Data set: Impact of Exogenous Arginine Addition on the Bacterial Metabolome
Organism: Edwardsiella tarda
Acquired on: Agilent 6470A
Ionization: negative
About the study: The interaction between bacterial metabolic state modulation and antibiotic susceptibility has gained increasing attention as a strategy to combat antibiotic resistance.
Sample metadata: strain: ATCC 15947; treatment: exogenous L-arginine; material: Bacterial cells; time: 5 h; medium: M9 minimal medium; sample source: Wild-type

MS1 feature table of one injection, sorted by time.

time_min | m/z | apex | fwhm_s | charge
9.70 | 523.2672 | 9.3e5 | 8 | 1
9.70 | 577.2972 | 6.4e5 | 9 | -
9.70 | 130.9478 | 5.1e5 | 12 | -
9.71 | 226.9653 | 1.6e6 | 31 | -
9.71 | 116.9313 | 4.7e5 | 14 | -
9.72 | 365.2458 | 8.2e5 | 5 | -
9.74 | 654.3628 | 1.1e6 | 7 | -
9.74 | 609.3241 | 5.2e5 | 10 | -
9.75 | 667.4730 | 2.1e6 | 18 | 1
9.75 | 113.0061 | 7.7e5 | 10 | -
9.75 | 115.9425 | 6.4e5 | 12 | -
9.75 | 535.5204 | 5.7e5 | 15 | 1
9.75 | 577.3247 | 5.0e5 | 6 | -
9.76 | 582.3050 | 1.2e6 | 8 | 1
9.76 | 520.2654 | 1.1e6 | 8 | 1
9.76 | 112.9891 | 9.8e5 | 11 | -
9.78 | 321.2043 | 3.8e6 | 4 | 1
9.78 | 571.4973 | 1.5e6 | 21 | -
9.78 | 560.2623 | 5.1e5 | 7 | -
9.78 | 457.1786 | 5.0e5 | 4 | -
9.78 | 389.1921 | 4.5e5 | 5 | -
9.79 | 448.2550 | 5.7e5 | 5 | -
9.80 | 158.9774 | 2.1e6 | 37 | -
9.80 | 551.2601 | 1.2e6 | 6 | 1
9.80 | 583.5329 | 1.1e6 | 21 | 1
9.80 | 466.2933 | 9.3e5 | 4 | 1
9.80 | 294.9530 | 7.7e5 | 26 | -
9.81 | 255.2326 | 1.3e6 | 10 | 1
9.81 | 369.2044 | 1.0e6 | 5 | 1
9.81 | 343.2486 | 7.1e5 | 4 | -
9.81 | 411.2392 | 4.5e5 | 8 | -
9.83 | 113.0076 | 6.7e5 | 9 | -
9.83 | 112.9798 | 4.5e5 | 12 | -
9.83 | 115.9228 | 3.1e6 | 2 | -
9.84 | 301.2169 | 1.6e6 | 5 | 1
9.84 | 641.2826 | 4.6e5 | 10 | -
9.85 | 564.2929 | 4.9e5 | 9 | -
9.86 | 241.2168 | 1.6e6 | 4 | 1
9.86 | 463.2463 | 1.4e6 | 7 | 1
9.86 | 118.9256 | 1.1e6 | 22 | -
9.86 | 324.1340 | 7.9e5 | 5 | -
9.86 | 512.2884 | 5.8e5 | 11 | 2
9.86 | 592.2890 | 5.3e5 | 8 | -
9.86 | 591.3058 | 4.7e5 | 7 | -
9.86 | 421.2784 | 4.6e5 | 4 | -
9.87 | 327.2324 | 5.7e5 | 4 | -
9.87 | 318.1513 | 5.4e5 | 5 | -
9.88 | 429.1941 | 1.8e6 | 4 | 1
9.88 | 412.1919 | 1.3e6 | 5 | 1
9.88 | 636.3153 | 1.1e6 | 13 | -
9.88 | 574.2774 | 6.1e5 | 10 | -
9.88 | 421.4040 | 5.8e5 | 10 | -
9.89 | 493.3320 | 1.1e6 | 5 | -
9.89 | 126.0296 | 1.0e6 | 63 | -
9.90 | 421.2632 | 1.0e6 | 6 | -
9.90 | 492.5229 | 1.0e6 | 6 | 1
9.90 | 421.0790 | 7.5e5 | 12 | -
9.90 | 579.1923 | 6.2e5 | 8 | -
9.91 | 123.0775 | 3.3e6 | 4 | -
9.91 | 628.2847 | 2.7e6 | 5 | 1
9.91 | 337.2050 | 2.3e6 | 6 | 1
9.91 | 604.2890 | 1.9e6 | 11 | 1
9.91 | 492.1096 | 1.8e6 | 5 | 1
9.91 | 696.2721 | 1.6e6 | 5 | 1
9.91 | 123.0803 | 1.5e6 | 4 | -
9.91 | 914.5549 | 1.1e6 | 3 | 1
9.91 | 985.6279 | 1.1e6 | 3 | 1
9.91 | 123.3282 | 8.4e5 | 5 | -
9.91 | 764.2597 | 7.8e5 | 3 | 1
9.91 | 489.0583 | 7.3e5 | 5 | -
9.91 | 115.9239 | 6.3e5 | 8 | -
9.91 | 622.3002 | 4.7e5 | 11 | -
9.91 | 323.0133 | 4.6e5 | 30 | -
9.92 | 397.2411 | 3.0e6 | 5 | 1
9.92 | 480.2733 | 1.4e6 | 6 | 1
9.92 | 165.0909 | 1.3e6 | 5 | -
9.92 | 592.2344 | 1.1e6 | 4 | 1
9.92 | 988.5916 | 1.1e6 | 4 | 1
9.92 | 624.3165 | 5.3e5 | 10 | 1
9.94 | 506.3226 | 3.0e6 | 5 | 1
9.94 | 495.0702 | 2.8e6 | 6 | 1
9.94 | 123.8211 | 2.5e6 | 5 | -
9.94 | 496.3106 | 1.2e6 | 5 | -
9.94 | 496.3181 | 8.8e5 | 6 | -
9.94 | 124.0718 | 4.7e5 | 8 | -
9.95 | 631.2475 | 2.8e6 | 6 | 1
9.95 | 654.3624 | 2.4e6 | 6 | 1
9.95 | 699.2358 | 1.4e6 | 6 | 1
9.95 | 124.0689 | 1.2e6 | 6 | -
9.95 | 421.2519 | 1.2e6 | 3 | -
9.95 | 600.2922 | 7.1e5 | 5 | -
9.95 | 437.2303 | 4.7e5 | 28 | -
9.96 | 606.3049 | 1.2e6 | 7 | 1
9.96 | 478.2571 | 1.2e6 | 11 | -
9.96 | 767.2243 | 6.1e5 | 6 | 1
9.96 | 550.2794 | 6.1e5 | 7 | -
9.97 | 447.2511 | 3.0e6 | 5 | 1
9.97 | 523.2675 | 1.9e6 | 7 | 1
9.97 | 546.2842 | 1.4e6 | 5 | 1
9.97 | 638.3344 | 1.3e6 | 7 | -
9.97 | 495.3534 | 5.8e5 | 3 | -
9.97 | 241.0099 | 5.0e5 | 23 | -
9.98 | 558.2832 | 1.1e6 | 8 | -
9.98 | 267.2414 | 1.1e6 | 3 | -
9.98 | 123.8234 | 5.7e5 | 6 | -
9.99 | 592.3254 | 3.8e6 | 9 | 1
9.99 | 533.2517 | 1.8e6 | 4 | 1
9.99 | 931.5332 | 8.5e5 | 4 | 1
9.99 | 622.3350 | 7.9e5 | 13 | -
9.99 | 953.5151 | 6.8e5 | 4 | -
10.00 | 436.2888 | 3.0e6 | 3 | -
10.00 | 435.1865 | 2.3e6 | 1 | -
10.00 | 267.1568 | 1.0e6 | 4 | -
10.00 | 267.3182 | 9.7e5 | 11 | -
10.00 | 115.8978 | 6.5e5 | 5 | -
10.00 | 130.9170 | 6.1e5 | 7 | -
10.00 | 112.9635 | 5.3e5 | 6 | -
10.00 | 291.0068 | 4.8e5 | 28 | -
10.00 | 560.2601 | 1.8e6 | 5 | 1
10.00 | 435.8479 | 1.4e6 | 4 | -
10.00 | 577.2757 | 6.2e5 | 5 | -
10.00 | 120.8181 | 5.2e5 | 6 | -
10.01 | 436.4220 | 2.6e6 | 6 | 1
10.01 | 534.3183 | 1.5e6 | 4 | 1
10.01 | 577.3238 | 1.3e6 | 6 | -
10.01 | 283.2638 | 7.5e5 | 5 | -
10.01 | 123.0682 | 5.6e5 | 5 | -
10.01 | 281.2482 | 5.3e5 | 6 | -
10.02 | 551.2577 | 1.6e6 | 5 | -
10.02 | 548.2954 | 1.2e6 | 5 | -
10.02 | 573.2331 | 1.1e6 | 7 | -
10.02 | 503.0301 | 7.8e5 | 10 | -
10.02 | 109.3140 | 7.1e5 | 8 | -
10.02 | 437.0894 | 5.0e5 | 9 | 3
10.03 | 565.2094 | 1.1e6 | 7 | -
10.03 | 857.4956 | 8.6e5 | 7 | -
10.04 | 185.0210 | 3.0e6 | 8 | -
10.04 | 436.0815 | 2.3e6 | 5 | 3
10.04 | 961.4818 | 1.8e6 | 6 | 1
10.04 | 437.9662 | 1.8e6 | 3 | -
10.04 | 432.5624 | 1.8e6 | 8 | -
10.04 | 125.8096 | 1.1e6 | 9 | -
10.04 | 438.9992 | 9.8e5 | 5 | -
10.04 | 130.9696 | 7.8e5 | 7 | -
10.04 | 776.1930 | 7.5e5 | 8 | -
10.04 | 224.8065 | 6.9e5 | 10 | -
10.04 | 503.4429 | 6.7e5 | 7 | -
10.04 | 635.2610 | 5.9e5 | 14 | -
10.04 | 617.2188 | 5.6e5 | 6 | -
10.04 | 125.8125 | 5.1e5 | 8 | -
10.04 | 900.5386 | 4.9e5 | 7 | -
10.04 | 1097.4563 | 4.6e5 | 5 | -
10.04 | 436.2893 | 3.6e6 | 8 | -
10.04 | 436.0880 | 2.7e6 | 11 | -
10.04 | 109.0660 | 1.9e6 | 8 | -
10.04 | 535.1761 | 1.9e6 | 8 | 1
10.04 | 520.2266 | 1.2e6 | 8 | -
10.04 | 167.0103 | 9.9e5 | 10 | -
10.04 | 633.1974 | 9.9e5 | 8 | -
10.04 | 1029.4684 | 9.1e5 | 6 | -
10.04 | 641.2198 | 6.6e5 | 14 | -
10.04 | 341.0036 | 4.5e5 | 57 | -
10.05 | 494.2117 | 7.3e5 | 4 | -
10.06 | 279.2326 | 3.1e6 | 4 | 1
10.07 | 347.2202 | 1.2e6 | 4 | -
10.07 | 381.2301 | 9.5e5 | 9 | -
10.07 | 506.2455 | 7.5e5 | 9 | -
10.08 | 463.2465 | 1.9e6 | 11 | 1
10.08 | 433.5417 | 1.0e6 | 6 | -
10.08 | 590.1886 | 4.9e5 | 6 | -
10.08 | 405.0154 | 4.6e5 | 5 | -
10.09 | 489.0606 | 1.3e6 | 5 | -
10.09 | 118.9255 | 1.3e6 | 9 | -
10.09 | 115.6171 | 6.6e5 | 3 | -
10.09 | 109.0673 | 6.1e5 | 5 | -
10.09 | 265.9308 | 4.7e5 | 6 | -
10.10 | 493.3337 | 2.4e6 | 4 | -
10.10 | 950.5518 | 2.3e6 | 5 | 1
10.10 | 492.5013 | 1.5e6 | 7 | -
10.10 | 1018.5401 | 9.3e5 | 5 | 1
10.10 | 267.2497 | 8.8e5 | 7 | -
10.10 | 566.3102 | 6.5e5 | 7 | -
10.10 | 503.2820 | 5.5e5 | 4 | -
10.10 | 520.3022 | 5.0e5 | 7 | -
10.10 | 496.3190 | 4.6e5 | 4 | -
10.11 | 436.4338 | 9.1e5 | 8 | -
10.11 | 123.3311 | 6.4e5 | 5 | -
10.12 | 492.1087 | 3.4e6 | 6 | 1
10.12 | 123.0803 | 3.0e6 | 4 | -
10.12 | 592.2343 | 2.9e6 | 5 | 1
10.12 | 492.5232 | 1.8e6 | 4 | 1
10.12 | 267.2416 | 1.8e6 | 5 | -
10.12 | 123.3282 | 1.7e6 | 5 | -
10.12 | 224.8108 | 6.2e5 | 13 | -
10.12 | 196.0372 | 4.5e5 | 4 | -
10.12 | 1086.5244 | 4.5e5 | 5 | -
10.13 | 495.5929 | 1.6e6 | 7 | -
10.13 | 764.2603 | 1.4e6 | 5 | 1
10.13 | 130.9152 | 8.4e5 | 38 | -
10.13 | 496.6090 | 5.4e5 | 4 | -
